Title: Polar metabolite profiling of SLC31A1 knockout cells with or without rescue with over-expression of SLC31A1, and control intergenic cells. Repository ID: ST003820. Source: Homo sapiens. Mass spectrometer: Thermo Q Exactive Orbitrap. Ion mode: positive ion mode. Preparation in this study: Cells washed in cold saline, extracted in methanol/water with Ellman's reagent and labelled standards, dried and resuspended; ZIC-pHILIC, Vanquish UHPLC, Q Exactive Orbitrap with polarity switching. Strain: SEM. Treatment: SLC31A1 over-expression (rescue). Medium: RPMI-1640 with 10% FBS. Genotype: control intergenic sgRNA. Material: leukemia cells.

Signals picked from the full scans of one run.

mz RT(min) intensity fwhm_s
123.075 0.09 2.6e5 9
100.087 0.09 2.5e5 7
84.056 0.09 2.5e5 9
121.076 0.09 2.3e5 9
218.140 0.09 2.0e5 9
107.060 0.09 1.8e5 16
166.109 0.09 1.8e5 16
233.915 0.17 4.8e5 18
235.913 0.17 4.5e5 18
145.985 0.17 4.4e5 52
103.955 0.17 2.4e5 54
179.093 0.46 1.5e6 72
193.108 0.46 1.3e6 57
202.109 0.46 1.1e6 7
164.093 0.46 1.0e6 99
220.119 0.46 9.9e5 7
123.066 0.46 9.6e5 93
181.108 0.46 9.5e5 81
191.093 0.46 7.6e5 84
165.077 0.46 7.4e5 93
206.104 0.46 7.3e5 12
205.108 0.46 7.3e5 7
176.093 0.46 6.9e5 93
161.082 0.46 6.6e5 7
194.104 0.46 6.3e5 7
218.104 0.46 6.2e5 7
217.120 0.46 6.2e5 6
216.124 0.46 5.7e5 38
208.119 0.46 5.2e5 7
234.135 0.46 5.1e5 7
214.109 0.46 4.6e5 57
197.103 0.46 4.3e5 19
259.130 0.46 4.3e5 7
245.115 0.46 3.9e5 6
241.119 0.46 3.5e5 16
113.082 0.46 3.5e5 91
247.130 0.46 3.5e5 7
231.135 0.46 3.4e5 6
219.124 0.46 3.4e5 7
200.093 0.46 3.2e5 7
